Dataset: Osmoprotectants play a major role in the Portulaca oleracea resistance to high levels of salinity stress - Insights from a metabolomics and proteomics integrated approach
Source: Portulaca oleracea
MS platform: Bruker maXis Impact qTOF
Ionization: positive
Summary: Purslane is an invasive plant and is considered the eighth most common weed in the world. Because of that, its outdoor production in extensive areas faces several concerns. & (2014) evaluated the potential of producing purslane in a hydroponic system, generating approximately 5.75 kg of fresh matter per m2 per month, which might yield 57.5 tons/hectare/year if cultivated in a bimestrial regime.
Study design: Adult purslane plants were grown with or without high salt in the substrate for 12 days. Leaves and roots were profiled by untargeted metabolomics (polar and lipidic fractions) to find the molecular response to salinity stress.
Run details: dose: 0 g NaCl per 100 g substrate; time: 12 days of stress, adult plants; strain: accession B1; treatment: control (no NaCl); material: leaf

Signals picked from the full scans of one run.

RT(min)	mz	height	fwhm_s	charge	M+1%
10.51	225.1	1.9e3	2	-	-
10.51	119.1	1.3e3	2	-	-
10.53	203.0	2.0e3	12	-	-
10.55	96.5	1.6e3	12	-	-
10.55	108.5	1.3e3	2	-	-
10.57	160.0	1.4e3	2	-	-
10.57	542.2	2.3e3	4	-	-
10.58	541.2	3.1e3	4	-	-
10.58	992.6	1.4e3	2	-	-
10.59	526.2	2.2e3	4	-	-
10.64	580.2	1.6e3	2	-	-
10.64	160.0	1.5e3	2	-	-
10.65	108.5	1.8e3	8	-	-
10.65	225.1	1.7e3	5	-	-
10.69	96.5	2.0e3	2	-	-
10.71	225.1	1.3e3	4	-	-
10.74	149.0	1.7e3	7	-	-
10.74	119.1	1.6e3	5	-	-
10.77	186.0	1.5e3	12	-	-
10.79	105.0	1.9e3	12	-	-
10.81	119.1	1.6e3	6	-	-
10.82	160.0	1.4e3	8	-	-
10.92	149.0	1.6e3	6	-	-
10.93	160.0	1.6e3	8	-	-
10.93	225.1	1.5e3	9	-	-
10.94	119.1	1.5e3	2	-	-
10.99	119.1	1.9e3	10	-	-
11.00	577.2	2.6e3	3	-	-
11.00	177.0	1.9e3	3	-	-
11.01	103.1	1.7e3	5	-	-
11.03	149.0	1.8e3	6	-	-
11.11	88.0	1.3e3	2	-	-
11.11	160.0	1.3e3	4	-	-
11.12	249.1	2.7e3	5	-	-
11.12	149.0	1.8e3	2	-	-
11.12	231.0	1.7e3	4	-	-
11.12	225.1	1.7e3	13	-	-
11.12	396.2	2.1e3	4	-	-
11.13	401.2	1.6e3	3	-	-
11.16	218.0	1.4e3	2	-	-
11.16	469.2	1.8e3	2	-	-
11.17	509.2	1.6e3	2	-	-
11.17	203.2	3.2e3	5	-	-
11.17	103.1	2.0e3	76	-	-
11.17	119.1	1.5e3	9	-	-
11.22	160.0	1.3e3	4	-	-
11.24	98.0	1.3e3	3	-	-
11.26	457.1	1.7e3	4	-	-
11.26	441.1	2.6e3	6	-	-
11.26	492.2	2.3e3	4	-	-
11.27	320.0	1.6e3	4	-	-
11.27	88.0	1.5e3	8	-	-
11.27	154.2	2.1e3	4	-	-
11.27	394.2	1.8e3	5	-	-
11.28	231.0	1.8e3	5	-	-
11.28	594.3	1.7e3	4	-	-
11.28	81.1	1.7e3	2	-	-
11.29	119.1	1.6e3	3	-	-
11.30	99.5	1.9e3	9	-	-
11.30	218.0	1.4e3	4	-	-
11.35	160.0	1.6e3	5	-	-
11.37	88.0	1.8e3	3	-	-
11.37	149.0	1.7e3	3	-	-
11.38	225.1	1.6e3	9	-	-
11.40	173.2	2.7e3	7	-	-
11.41	105.0	2.7e3	28	-	-
11.41	119.1	1.5e3	4	-	-
11.42	149.0	1.3e3	3	-	-
11.43	98.0	1.4e3	6	-	-
11.48	276.2	1.9e3	4	-	-
11.49	88.0	2.0e3	6	-	-
11.51	119.1	1.5e3	12	-	-
11.52	218.0	1.3e3	3	-	-
11.58	266.2	1.9e3	2	-	-
11.61	98.0	1.6e3	11	-	-
11.61	244.2	1.5e3	1	-	-
11.62	650.3	2.3e3	4	-	-
11.67	114.0	2.3e3	13	-	-
11.73	218.0	1.6e3	13	-	-
11.74	149.0	1.4e3	7	-	-
11.78	98.0	1.8e3	1	-	-
11.79	119.1	1.5e3	5	-	-
11.81	225.1	1.2e3	4	-	-
11.94	218.0	1.4e3	3	-	-
11.94	98.0	1.9e3	3	-	-
11.94	119.1	1.4e3	16	-	-
11.96	225.1	1.3e3	9	-	-
12.03	160.0	2.2e3	127	-	-
12.04	149.0	1.6e3	13	-	-
12.04	218.0	1.3e3	8	-	-
12.07	132.0	1.2e3	5	-	-
12.08	225.1	1.4e3	4	-	-
12.13	105.0	2.0e3	55	-	-
12.15	132.0	1.4e3	5	-	-
12.18	225.1	1.5e3	4	-	-
12.18	109.5	1.5e3	4	-	-
12.18	149.0	1.4e3	5	-	-
12.18	88.0	1.2e3	3	-	-
12.20	159.0	1.5e3	6	-	-
12.25	225.1	1.8e3	5	-	-
12.27	132.0	1.1e3	2	-	-
12.30	159.0	1.5e3	2	-	-
12.31	119.1	1.7e3	12	-	-
12.32	142.0	3.1e3	64	-	-
12.32	186.0	2.5e3	124	-	-
12.33	132.0	1.1e3	3	-	-
12.36	218.0	1.8e3	17	-	-
12.37	509.2	1.6e3	3	-	-
12.38	469.2	3.1e3	4	-	-
12.38	203.2	2.4e3	4	-	-
12.38	451.2	1.9e3	4	-	-
12.38	100.5	1.5e3	4	-	-
12.39	221.2	2.3e3	4	-	-
12.39	225.1	1.5e3	5	-	-
12.42	132.0	1.1e3	2	-	-
12.44	149.0	2.4e3	17	-	-
12.48	203.0	2.5e3	104	-	-
12.48	119.1	1.5e3	11	-	-
12.55	240.2	2.0e3	3	-	-
12.56	343.3	2.1e3	4	-	-
12.56	132.0	1.7e3	4	-	-
12.57	103.1	1.3e3	4	-	-
12.57	266.2	1.6e3	7	-	-
12.57	100.5	1.3e3	3	-	-
12.58	149.0	1.4e3	13	-	-
12.59	105.0	2.1e3	19	-	-
12.60	229.2	1.8e3	5	-	-
12.60	159.0	1.3e3	1	-	-
12.61	175.1	2.8e3	11	-	-
12.67	102.1	1.4e3	4	-	-
12.67	132.0	1.5e3	6	-	-
12.69	103.1	1.7e3	3	-	-
12.69	119.1	1.6e3	8	-	-
12.70	89.0	1.8e3	5	-	-
12.70	114.0	2.4e3	131	-	-
12.72	107.0	1.5e3	4	-	-
12.78	103.1	1.3e3	4	-	-
12.83	149.0	1.5e3	4	-	-
12.83	225.1	1.3e3	8	-	-
12.85	119.1	1.5e3	7	-	-
12.85	159.0	1.4e3	2	-	-
12.89	107.0	1.6e3	2	-	-
12.89	103.1	1.3e3	3	-	-
12.89	159.0	1.3e3	3	-	-
12.91	102.1	1.3e3	3	-	-
12.92	254.2	2.3e3	4	-	-
12.99	194.1	2.8e3	206	-	-
13.05	102.1	1.6e3	10	-	-
13.08	225.1	1.4e3	5	-	-
13.09	105.0	2.0e3	41	-	-
13.11	96.5	2.5e3	107	-	-
13.11	111.0	1.4e3	10	-	-
13.13	318.3	2.4e3	4	-	-
13.16	149.0	1.6e3	7	-	-
13.17	116.0	1.5e3	5	-	-
13.17	132.0	1.4e3	11	-	-
13.20	103.1	1.4e3	6	-	-
13.22	226.2	1.6e3	3	-	-
13.24	158.2	1.5e3	25	-	-
13.24	394.1	2.0e3	4	-	-
13.24	264.0	1.8e3	3	-	-
13.25	699.2	1.7e3	2	-	-
13.25	436.1	1.5e3	3	-	-
13.26	345.1	2.3e3	4	-	-
13.29	149.0	1.5e3	8	-	-
13.30	265.1	1.4e3	3	-	-
13.31	107.0	1.9e3	20	-	-
13.32	100.1	1.6e3	5	-	-
13.39	116.0	1.6e3	9	-	-
13.40	225.1	1.8e3	9	-	-
13.42	144.0	1.9e3	8	-	-
13.46	96.5	2.1e3	1	-	-
13.47	371.3	2.6e3	4	-	-
13.47	162.0	1.3e3	9	-	-
13.48	179.1	1.7e3	3	-	-
13.49	353.3	1.7e3	2	-	-
13.49	694.4	1.6e3	1	-	-
13.50	186.0	1.6e3	10	-	-
13.54	194.1	2.8e3	26	-	-
13.54	233.9	1.4e3	6	-	-
13.57	96.5	2.4e3	14	-	-
13.58	304.3	2.6e3	5	-	-
13.59	158.2	1.3e3	3	-	-
13.59	144.0	1.6e3	9	-	-
13.60	149.0	1.6e3	12	-	-
13.62	345.1	2.4e3	4	-	-
13.62	323.1	2.2e3	4	-	-
13.63	394.1	2.7e3	5	-	-
13.63	538.0	2.1e3	4	-	-
13.63	264.0	1.8e3	3	-	-
13.69	119.1	1.5e3	2	-	-
13.70	158.2	1.5e3	5	-	-
13.71	105.0	1.9e3	18	-	-
13.74	149.0	1.5e3	3	-	-
13.75	194.1	2.8e3	76	-	-
13.76	162.0	1.7e3	18	-	-
13.85	158.2	1.8e3	7	-	-
13.86	96.5	2.1e3	16	-	-
13.87	263.9	1.1e3	3	-	-
13.90	97.5	1.6e3	2	-	-
13.90	158.2	1.3e3	2	-	-
13.92	117.0	1.8e3	18	-	-
13.93	225.1	1.6e3	7	-	-
13.94	201.0	1.3e3	3	-	-
13.95	245.9	1.3e3	2	-	-
13.96	142.0	1.4e3	4	-	-
13.97	158.2	1.4e3	7	-	-
13.99	185.0	1.2e3	3	-	-
14.01	86.5	1.3e3	2	-	-
14.02	256.9	2.4e3	23	-	-
14.02	99.0	1.6e3	5	-	-
14.02	195.1	2.3e3	4	-	-
14.04	453.2	1.8e3	24	-	-
14.04	245.9	1.4e3	4	-	-
14.05	149.0	1.3e3	5	-	-
14.05	215.9	1.3e3	3	-	-
14.08	284.9	2.2e3	17	-	-
14.08	134.0	1.7e3	7	-	-
14.09	97.5	1.4e3	3	-	-
14.09	225.1	1.2e3	4	-	-
14.10	233.9	2.6e3	25	-	-
14.10	162.0	1.9e3	12	-	-
14.11	124.1	1.6e3	8	-	-
14.11	263.9	1.8e3	10	-	-
14.11	99.0	1.5e3	3	-	-
14.12	134.0	1.5e3	2	-	-
14.12	149.0	1.2e3	3	-	-
14.13	185.0	1.4e3	5	-	-
14.13	122.0	1.3e3	3	-	-
14.13	86.5	1.4e3	6	-	-
14.18	367.1	1.4e3	4	-	-
14.18	149.0	1.5e3	7	-	-
14.18	124.1	1.3e3	1	-	-
14.19	481.1	2.5e3	7	-	-
14.19	353.3	2.1e3	4	-	-
14.19	539.0	1.8e3	6	-	-
14.19	241.1	1.6e3	4	-	-
14.20	280.3	1.2e3	2	-	-
14.21	395.1	2.6e3	7	-	-
14.21	376.1	2.4e3	7	-	-
14.21	721.2	1.9e3	4	-	-
14.21	113.1	1.6e3	6	-	-
14.21	340.2	1.9e3	4	-	-
14.22	438.1	3.0e3	8	-	-
14.22	361.1	2.2e3	6	-	-
14.22	463.1	2.0e3	7	-	-
14.22	349.0	2.0e3	6	-	-
14.22	667.3	1.6e3	2	-	-
14.22	801.1	1.6e3	3	-	-
14.22	436.1	1.9e3	7	-	-
14.22	657.2	1.6e3	2	-	-
14.22	225.1	1.4e3	5	-	-
14.23	742.2	2.5e3	4	-	-
14.23	326.0	1.8e3	7	-	-
14.23	308.0	1.4e3	5	-	-
14.23	458.1	1.8e3	6	-	-
14.23	331.0	1.8e3	6	-	-
14.24	86.5	1.7e3	21	-	-
14.25	540.0	2.4e3	9	-	-
14.26	359.2	3.1e3	5	-	-
14.29	110.5	1.3e3	3	-	-
14.31	149.0	1.7e3	3	-	-
14.31	112.0	1.8e3	4	-	-
14.32	134.0	1.3e3	5	-	-
14.33	141.1	1.6e3	21	-	-
14.33	453.2	1.4e3	2	-	-
14.35	149.0	1.5e3	3	-	-
14.35	200.2	2.0e3	4	-	-
14.35	479.2	1.6e3	6	-	-
14.37	149.0	1.6e3	2	-	-
14.37	134.0	1.3e3	2	-	-
14.38	280.3	1.8e3	10	-	-
14.39	99.0	1.8e3	10	-	-
14.40	233.9	3.1e3	36	-	-
14.41	100.0	1.7e3	4	-	-
14.42	479.2	1.2e3	4	-	-
14.42	101.1	1.5e3	3	-	-
14.43	149.0	2.5e3	3	-	-
14.44	262.9	1.2e3	3	-	-
14.45	183.0	1.2e3	3	-	-
14.46	556.4	1.3e3	4	-	-
14.46	225.1	1.5e3	2	-	-
14.47	453.2	1.7e3	12	-	-
14.47	117.5	1.6e3	9	-	-
14.48	124.1	2.2e3	24	-	-
14.48	282.3	1.4e3	3	-	-
14.49	369.4	1.7e3	7	-	-
14.49	258.9	1.4e3	3	-	-
14.50	215.9	1.7e3	13	-	-
14.50	273.1	1.4e3	2	-	-
14.50	122.0	1.3e3	2	-	-
14.51	443.2	2.5e3	4	-	-
14.51	134.0	1.8e3	9	-	-
14.51	327.1	2.0e3	4	-	-
14.51	100.0	1.5e3	8	-	-
14.53	309.1	1.2e3	3	-	-
14.53	97.5	2.0e3	16	-	-
14.54	286.9	1.2e3	4	-	-
14.55	112.0	2.0e3	17	-	-
14.55	139.0	1.6e3	14	-	-
14.55	245.9	2.5e3	39	-	-
14.56	99.0	2.1e3	20	-	-
14.56	117.0	2.1e3	32	-	-
14.57	162.0	2.6e3	44	-	-
14.57	134.0	1.8e3	4	-	-
14.58	258.9	1.7e3	5	-	-
14.61	149.0	2.1e3	7	-	-
14.61	279.2	1.7e3	3	-	-
14.62	256.9	3.1e3	37	-	-
14.62	296.3	2.5e3	18	-	-
14.62	101.1	1.7e3	12	-	-
14.63	185.0	2.0e3	37	-	-
14.63	117.5	1.9e3	2	-	-
14.65	215.9	1.7e3	8	-	-
14.65	309.1	1.1e3	3	-	-
14.66	235.9	1.6e3	18	-	-
14.68	79.0	1.6e3	6	-	-
14.68	100.0	1.2e3	4	-	-
14.68	134.0	1.7e3	6	-	-
14.69	479.2	1.9e3	27	-	-
14.69	141.1	1.7e3	6	-	-
14.69	109.0	1.6e3	29	-	-
14.72	368.4	1.4e3	6	-	-
14.72	215.9	1.4e3	8	-	-
14.72	284.9	3.2e3	48	-	-
14.73	284.3	2.7e3	3	-	-
14.73	124.1	2.4e3	10	-	-
14.73	235.2	2.1e3	4	-	-
14.73	309.1	1.4e3	6	-	-
14.76	183.0	2.2e3	26	-	-
14.76	457.3	1.7e3	2	-	-
14.76	134.0	1.5e3	1	-	-
14.77	284.3	2.8e3	3	-	-
14.77	316.3	2.9e3	5	-	-
14.78	451.2	1.6e3	2	-	-
14.80	226.2	1.4e3	4	-	-
14.82	395.2	2.4e3	6	-	-
14.82	124.1	2.3e3	3	-	-
14.82	112.0	1.6e3	7	-	-
14.82	286.9	1.3e3	4	-	-
14.83	279.9	1.8e3	7	-	-
14.84	281.2	1.7e3	4	-	-
14.86	477.8	1.2e3	4	-	-
14.86	312.4	2.5e3	19	-	-
14.87	284.3	2.9e3	14	-	-
14.87	163.1	1.4e3	5	-	-
14.87	201.0	2.6e3	43	-	-
14.87	100.1	1.4e3	6	-	-
14.88	124.1	2.6e3	4	-	-
14.88	238.1	1.5e3	4	-	-
14.89	335.3	2.8e3	6	-	-
14.89	357.3	2.6e3	5	-	-
14.89	100.1	1.3e3	7	-	-
14.89	313.2	2.3e3	5	-	-
14.91	365.1	2.4e3	6	-	-
14.91	124.1	2.5e3	3	-	-
14.96	323.1	1.6e3	2	-	-
14.97	282.3	2.9e3	18	-	-
14.98	256.9	1.5e3	2	-	-
14.99	226.2	1.5e3	9	-	-
14.99	378.2	1.7e3	6	-	-
14.99	339.3	1.6e3	7	-	-
15.00	141.2	2.1e3	6	-	-
15.01	85.1	2.2e3	8	-	-
15.01	360.1	1.6e3	4	-	-
15.01	220.0	2.8e3	12	-	-
15.01	281.2	1.8e3	2	-	-
15.01	522.1	1.8e3	7	-	-
15.01	121.1	1.6e3	9	-	-
15.02	494.6	1.2e3	2	-	-
15.02	477.8	1.2e3	3	-	-
15.02	233.9	1.4e3	3	-	-
15.03	284.3	2.4e3	12	-	-
15.04	383.2	1.8e3	4	-	-
15.04	280.2	2.0e3	9	-	-
15.05	183.0	1.6e3	2	-	-
15.07	280.3	2.0e3	6	-	-
15.08	446.2	2.8e3	3	-	-
15.08	223.1	2.5e3	5	-	-
15.08	294.1	2.3e3	3	-	-
15.08	162.0	1.9e3	3	-	-
15.08	447.2	1.4e3	1	-	-
15.09	316.1	2.9e3	3	-	-
15.09	420.1	2.3e3	4	-	-
15.09	276.1	2.8e3	5	-	-
15.09	446.7	1.6e3	2	-	-
15.11	672.5	1.7e3	6	-	-
15.11	201.0	1.9e3	8	-	-
15.15	116.0	1.8e3	13	-	-
15.16	323.1	2.1e3	14	-	-
15.16	477.8	1.2e3	2	-	-
15.17	273.2	2.6e3	5	-	-
15.17	368.4	2.6e3	31	-	-
15.17	494.6	1.6e3	3	-	-
15.17	238.1	1.8e3	9	-	-
15.18	162.0	1.4e3	4	-	-
15.18	435.3	1.4e3	4	-	-
15.19	310.3	1.6e3	7	-	-
15.19	551.6	1.5e3	13	-	-
15.21	569.4	1.4e3	3	-	-
